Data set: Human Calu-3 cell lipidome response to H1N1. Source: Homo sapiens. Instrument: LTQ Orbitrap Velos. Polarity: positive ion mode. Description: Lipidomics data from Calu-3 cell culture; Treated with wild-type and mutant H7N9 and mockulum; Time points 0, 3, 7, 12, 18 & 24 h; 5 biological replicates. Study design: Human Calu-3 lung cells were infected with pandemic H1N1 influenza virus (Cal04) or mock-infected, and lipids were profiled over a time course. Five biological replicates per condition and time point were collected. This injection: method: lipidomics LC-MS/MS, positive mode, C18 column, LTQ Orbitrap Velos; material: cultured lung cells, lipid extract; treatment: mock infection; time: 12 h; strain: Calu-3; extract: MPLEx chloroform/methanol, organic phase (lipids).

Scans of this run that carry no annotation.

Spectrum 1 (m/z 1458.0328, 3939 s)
**STRONG (33-100%)** 577.7170,579.6771,603.7229,606.7775,687.6424,852.6091,879.8344,880.6986,882.5425,1214.2412,1439.3230
**MEDIUM (8-33%)** 473.4005,522.2099,557.2833,575.6680,580.4302,601.6595,607.5909,630.5957,745.2069,821.4406,849.5321,853.8258,854.8650,857.6124,877.8409,878.6914,881.9346,901.3440,1020.1724,1176.9984,1179.9109,1321.9882,1334.6582,1381.9834,1423.3662

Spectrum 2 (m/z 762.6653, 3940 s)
**STRONG (33-100%)** 762.6715
**MEDIUM (8-33%)** 184.0382,617.8126,639.6755
**WEAK (0-8%)** 185.1715,281.2145,346.0645,353.3578,369.0194,453.5559,464.2445,505.4974,566.3904,577.8577,597.2877,613.8442,638.5553,664.8159,665.7129,703.8203,735.0107,741.9766,744.4915

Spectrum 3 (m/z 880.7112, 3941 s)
**STRONG (33-100%)** 184.0009,739.8320,821.7704
**MEDIUM (8-33%)** 185.0422,578.4956,697.6945,783.0869,837.7732,862.7598
**WEAK (0-8%)** 186.0390,311.2597,341.3802,465.5508,527.4918,529.3625,563.6938,571.4321,593.5164,599.7354,606.6055,623.8417,625.7458,627.1174,684.4752,698.4413,718.8466,738.5447,757.9546,765.8716,769.0234,793.7909,821.0906,822.9747,853.4635,862.0051,871.6295

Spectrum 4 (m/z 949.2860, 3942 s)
**STRONG (33-100%)** 502.6803,888.8800,889.7966,930.8958
**MEDIUM (8-33%)** 265.2952,326.2104,407.8678,423.3723,503.5120,520.5789,530.7266,540.4244,581.5363,601.5576,632.8070,646.9664,661.8101,666.5410,728.7343,763.6394,765.7791,788.6293,846.7356,851.0651,887.6393,890.7328,898.8021,903.9183,911.8578,917.3607,919.3896,921.4921,923.8348,931.8015,936.7050,939.5819

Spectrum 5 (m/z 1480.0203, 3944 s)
**STRONG (33-100%)** 274.9691
**MEDIUM (8-33%)** 256.9588,601.5192,602.5220,603.5312,604.5378,605.5411
**WEAK (0-8%)** 95.0855,109.1015,123.1173,176.9925,195.0025,265.2522,275.9725,276.9734,1297.2098,1298.5348

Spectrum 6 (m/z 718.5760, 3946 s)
**STRONG (33-100%)** 184.0268
**MEDIUM (8-33%)** 379.4606,577.7476
**WEAK (0-8%)** 351.3447,434.3825,700.8633

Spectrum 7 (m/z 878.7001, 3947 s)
**STRONG (33-100%)** 183.9926
**MEDIUM (8-33%)** 604.6034,819.7338,835.7003
**WEAK (0-8%)** 592.6015,737.6256

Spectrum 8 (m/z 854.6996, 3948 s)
**STRONG (33-100%)** 184.0801
**MEDIUM (8-33%)** 713.7201,795.5912,811.8745
**WEAK (0-8%)** 810.6913

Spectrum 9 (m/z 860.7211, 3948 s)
**STRONG (33-100%)** 801.3634,817.9967,819.5404,830.6406,842.8126,851.6338
**MEDIUM (8-33%)** 184.0772,260.1299,464.5041,472.1005,519.2830,528.5886,537.3622,553.5706,578.4243,580.5150,592.6835,621.8990,645.4840,715.7018,720.7668,757.8378,773.4586,784.7888,802.0983,802.7998,815.7898,844.2367
**WEAK (0-8%)** 185.2357,538.3984,575.4327,675.6990

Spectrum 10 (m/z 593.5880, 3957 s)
**STRONG (33-100%)** 183.2037,197.2394,225.1617,281.2892,309.3202,337.3434
**MEDIUM (8-33%)** 113.1454,127.0465,141.1082,169.2084,211.2146,239.2349,257.2869,263.3052,297.3717,310.3740,327.2875,353.4197,575.0510,575.7416,576.5337
**WEAK (0-8%)** 123.0191,125.1218,137.0722,151.1429,193.2399,207.0921,221.1846,226.1840,267.2845,282.0349,291.3000,534.7814,551.3706,558.6558,585.0007

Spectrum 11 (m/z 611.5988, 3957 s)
**STRONG (33-100%)** 554.9611,593.5177
**MEDIUM (8-33%)** 221.1450,262.1599,370.9962,372.1530,552.4301,578.2297
**WEAK (0-8%)** 293.8370

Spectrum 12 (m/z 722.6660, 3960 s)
**STRONG (33-100%)** 184.0730
**MEDIUM (8-33%)** 185.0768,186.0778,339.2892,423.3833
**WEAK (0-8%)** 95.0859,97.1013,109.1019,133.0868,327.1748,338.3424,687.6243

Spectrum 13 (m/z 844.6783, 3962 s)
**STRONG (33-100%)** 184.1018,826.7231
**MEDIUM (8-33%)** 435.2595,463.3104,490.7650,520.5727,545.2948,546.6078,587.7743,591.3575,622.4608,661.7612,677.6115,693.5372,718.6812,727.1566,788.1284,789.5813,798.9675,821.5436,827.9824
**WEAK (0-8%)** 345.2074,452.8286,464.4148,491.5826,502.4998,505.0322,561.5365,605.3641,606.5042,609.4747,652.6893,785.7566,800.8147,819.0026,824.9838

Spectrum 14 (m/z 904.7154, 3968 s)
**STRONG (33-100%)** 184.1071,845.5867,886.5977
**MEDIUM (8-33%)** 309.2900,321.8582,335.0267,435.4658,438.1161,492.4682,493.3640,521.0185,552.3109,554.3333,592.1682,594.9512,620.7006,621.5508,622.4694,645.7243,649.8077,732.5104,746.6995,763.6857,781.6455,784.7289,814.0433,846.5214,861.3706,874.5170
**WEAK (0-8%)** 261.2832,519.1537,564.6143,620.0531,630.5442,841.9025,843.9878

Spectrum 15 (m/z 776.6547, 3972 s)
**STRONG (33-100%)** 184.0108,654.6995
**MEDIUM (8-33%)** 185.0581,186.0436,392.4012,760.7463
**WEAK (0-8%)** 387.4016,390.2941,593.7332,595.6927,669.1619,743.7102,761.7374

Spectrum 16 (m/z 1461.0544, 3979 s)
**STRONG (33-100%)** 608.3690,673.6234,788.4406,792.1940,866.7186,872.4775,877.5698,897.5833,902.7593,937.9907,984.9664,1010.9822,1210.9846,1335.1573,1376.1449,1402.0822,1428.1196,1442.3143,1443.3062
**MEDIUM (8-33%)** 342.2422,482.4041,680.6266,766.6915,824.6982,839.6257,860.7295,882.7074,887.0281,963.8403,993.2125,1013.1410,1036.9242,1156.2380,1411.5826,1416.7410,1431.5999

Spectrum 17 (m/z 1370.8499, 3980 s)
**STRONG (33-100%)** 382.2937,465.4170,469.3611,577.5203,599.4704,655.9257,663.5460,690.4419,769.6083,807.9193,844.2773,924.7799,934.4590,949.8373,971.2408,1049.8096,1121.0969,1207.4991,1268.4330,1326.2811,1327.8998,1335.2238,1339.4529
**MEDIUM (8-33%)** 648.1830,697.6682,767.5355,776.6246,795.4760,809.6082,889.7810,1116.0255,1247.8931,1283.8339,1308.7451,1312.2379,1353.1345

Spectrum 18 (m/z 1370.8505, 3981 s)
**STRONG (33-100%)** 429.5027,453.5436,547.4358,667.8680,774.0001,795.4727,800.6505,809.6729,825.5564,868.9060,990.8448,1023.0441,1071.3363,1113.8876,1115.6682,1191.0077,1216.8680,1240.7809,1245.6423,1260.2542,1275.0989,1321.5153,1340.4211,1352.8977
**MEDIUM (8-33%)** 615.7119,671.7789,696.0931,720.5426,802.7826,958.9543,1089.5675,1110.9692,1160.3480,1252.8190,1268.3607,1289.7410

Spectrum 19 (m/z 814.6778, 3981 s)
**STRONG (33-100%)** 184.1911,784.7318,796.8511
**MEDIUM (8-33%)** 477.1038,505.1107,522.3951,576.5029,682.9742,716.5488,725.7419,726.9769,754.7428,755.8165,785.8090,795.8291,797.7302
**WEAK (0-8%)** 517.5045,547.4019,613.7977,690.3214

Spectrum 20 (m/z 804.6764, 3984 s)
**STRONG (33-100%)** 184.0354
**MEDIUM (8-33%)** 185.0402
**WEAK (0-8%)** 787.4862

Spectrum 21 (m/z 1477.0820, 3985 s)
**STRONG (33-100%)** 601.5027,875.6661,876.5276
**MEDIUM (8-33%)** 602.5787,603.6345,873.5417,874.7853,877.6060,878.6444,881.5737,899.6394
**WEAK (0-8%)** 599.7003,849.6121,855.5865,857.5829,882.5735,883.6056,900.6383,901.6953,902.6198,1459.0310

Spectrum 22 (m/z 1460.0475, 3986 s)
**STRONG (33-100%)** 578.5607,579.6731,580.3873,603.5051,637.6210,788.9426,841.6692,849.6233,851.5518,853.4142,855.5863,857.5515,859.7188,865.5394,871.2039,879.8275,880.5471,881.5906,885.9382,1117.8203,1203.4174,1320.2019,1365.4689,1408.9049,1441.5232,1443.7499,1448.4922
**MEDIUM (8-33%)** 752.5863,867.6356,873.3778,882.4558,957.5580,979.9431,1175.8115,1372.0587,1427.9943

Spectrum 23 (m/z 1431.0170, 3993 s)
**STRONG (33-100%)** 578.7238,579.5728,853.5754,854.7021,1414.2810
**MEDIUM (8-33%)** 577.7103,580.8789,664.4028,784.5723,800.9042,824.6816,833.5995,852.1014,852.8016,855.6763,886.0765,904.0137,955.3215,957.9310,974.2212,1007.8606,1097.9396,1136.4619,1236.8906,1288.9010,1372.1497,1383.2257,1389.5686,1413.2450
**WEAK (0-8%)** 379.9911,723.4620,836.8267,838.9940,1204.4530,1351.8413,1388.4661

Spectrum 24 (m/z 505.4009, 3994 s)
**STRONG (33-100%)** 185.1808,227.2126,267.0902,317.2123,320.0002,406.6949,448.7099,487.4500,489.2922
**MEDIUM (8-33%)** 123.1201,126.0655,165.1680,166.0923,179.2025,200.2054,209.0882,239.2224,259.2257,281.2121,299.3085,305.2198,309.3408,325.3539,353.3495,446.4636,455.6531,461.3109,469.2929,485.1256,497.3019,503.4584

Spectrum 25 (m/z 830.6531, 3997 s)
**STRONG (33-100%)** 183.9820,689.7030
**MEDIUM (8-33%)** 185.0268
**WEAK (0-8%)** 186.0221

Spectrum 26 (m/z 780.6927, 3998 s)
**STRONG (33-100%)** 721.6025,762.6407,780.6862
**MEDIUM (8-33%)** 184.0922,186.0086,392.3947,420.3114,597.5538,604.5497,639.7352,656.6963,737.8311,763.6411
**WEAK (0-8%)** 251.0894,340.3392,356.3370,389.2884,391.3222,472.4500,483.2744,515.3772,593.1876,609.6865,625.6059,634.7998,635.8654,642.7822,646.0444,654.8640,682.6414,703.7926,717.7859,722.6993,738.6204,749.3395,759.7689

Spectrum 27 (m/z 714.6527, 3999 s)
**STRONG (33-100%)** 439.4143,440.4052,441.5062,468.4654,469.4315,525.4775,552.6349,553.5680,714.6565
**MEDIUM (8-33%)** 467.4284,497.4594,523.6312,524.5010,551.5516,655.5326,696.6740
**WEAK (0-8%)** 411.4586,412.4761,432.0730,496.3379,658.7660,695.8558,697.6479

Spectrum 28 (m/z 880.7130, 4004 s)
**STRONG (33-100%)** 184.1635,757.7437,821.7141
**MEDIUM (8-33%)** 185.1828,605.7180,606.6183,617.2044,673.7913,697.7919,739.6924,761.6599,793.6290,814.0654,820.6929,824.0941,835.4207,839.6040,841.3834,853.8628,862.2419,871.3802
**WEAK (0-8%)** 417.2520,476.7980,495.5161,553.0177,556.5413,607.4858,655.9219,689.6268,691.2789,756.8812,769.0426,771.0311,781.8124,798.8784,837.9526

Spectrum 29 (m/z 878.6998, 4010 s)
**STRONG (33-100%)** 184.0218,819.7893
**MEDIUM (8-33%)** 604.6266,818.6646
**WEAK (0-8%)** 695.7635,737.7515,835.6423

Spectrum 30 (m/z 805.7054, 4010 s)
**STRONG (33-100%)** 184.0731
**MEDIUM (8-33%)** 185.0767,186.0778
**WEAK (0-8%)** 124.9996,146.9820,187.0815

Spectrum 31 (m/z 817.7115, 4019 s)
**STRONG (33-100%)** 183.9921
**MEDIUM (8-33%)** 185.0816,676.6285,693.6488,799.8781
**WEAK (0-8%)** 186.1349,393.3268,479.4891,535.6414,632.6665,671.9006,719.6450,758.5344,801.0734,801.8950

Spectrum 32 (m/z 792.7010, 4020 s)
**STRONG (33-100%)** 492.4626,493.4193,602.5470,603.5417,775.7285
**MEDIUM (8-33%)** 491.4572,494.4273,495.4358,520.5880,521.4717,575.5926,757.7175
**WEAK (0-8%)** 184.0300,519.5654,548.5775,574.5627,601.6542,607.6558,646.7167,651.5366,668.7310,733.5082,774.8236

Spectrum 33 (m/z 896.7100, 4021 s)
**STRONG (33-100%)** 184.1317,490.5310,492.5227,614.5109,877.9001,878.9258
**MEDIUM (8-33%)** 306.0036,440.3578,464.3538,488.4060,493.4415,506.3829,518.6082,529.6266,545.4680,572.4143,591.5676,601.3019,612.4600,613.5344,615.5217,640.3824,641.9137,653.7245,662.7296,755.9379,762.6500,768.6229,796.8561,810.4271,811.5638,837.8376,853.5551,854.4755,871.2650,880.2651

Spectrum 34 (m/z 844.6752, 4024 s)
**STRONG (33-100%)** 184.0495,785.6471,826.9457
**MEDIUM (8-33%)** 464.3023,489.2042,499.6939,504.2167,558.1178,587.6987,588.7778,591.3630,592.9490,593.7404,621.5446,633.5226,697.8918,698.9581,699.9634,720.7480,761.6392,786.6268,789.5961,822.0479,825.2035,825.9924
**WEAK (0-8%)** 465.2871,475.1683,573.6647,589.6053,659.6443,661.2875,701.6134,719.7062,808.7617,817.1348,824.0721

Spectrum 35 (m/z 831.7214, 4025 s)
**STRONG (33-100%)** 183.9964,691.7279
**MEDIUM (8-33%)** 647.7766,689.7621,690.9050,773.6672,814.8259
**WEAK (0-8%)** 185.1340,355.1891,576.5710,650.6415,692.3719,745.6492,772.5615,815.8163,816.4641

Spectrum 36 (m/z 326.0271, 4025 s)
**STRONG (33-100%)** 224.9787,266.0057,266.9892
**WEAK (0-8%)** 223.9781

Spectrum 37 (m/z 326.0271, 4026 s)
**STRONG (33-100%)** 265.9888,266.9792
**MEDIUM (8-33%)** 193.1107,233.1373,307.3030,308.2727
**WEAK (0-8%)** 176.1704,209.1045,283.1906,289.3154,305.3263

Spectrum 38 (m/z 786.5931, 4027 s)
**STRONG (33-100%)** 184.0894,264.2850,503.2525,504.4797
**MEDIUM (8-33%)** 235.1837,380.2699,442.4312,490.4381,589.5543,601.1826,640.9923,702.7793,726.3317,746.2886,757.8617,768.8300,772.4513
**WEAK (0-8%)** 206.1217,248.2352,257.0914,382.9060,474.2445,492.8416,505.4329,532.6152,622.4412,638.5052,652.6829,662.8494,667.7716,687.9713,727.7201

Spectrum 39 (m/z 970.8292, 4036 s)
**STRONG (33-100%)** 951.9680,953.0000
**MEDIUM (8-33%)** 560.5281,577.6531,796.5723,824.8107,880.7849,882.8159,908.0940,910.6605,911.6721,913.0736,925.1877,926.8380,935.3939
**WEAK (0-8%)** 588.6103,665.7256,671.7850,686.6865,688.6243,697.4242,713.5443,739.7227,749.1353,786.0391,808.6908,826.8973,838.0625,872.9021,925.8389,929.7190,940.3986,942.0957,949.4386,953.8021,961.8542

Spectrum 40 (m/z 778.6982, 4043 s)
**STRONG (33-100%)** 184.0731
**MEDIUM (8-33%)** 185.0768,186.0775,479.4095,493.4251
**WEAK (0-8%)** 95.0857,109.1012,121.1016,265.2531,507.4389,589.5191,603.5362,654.6155
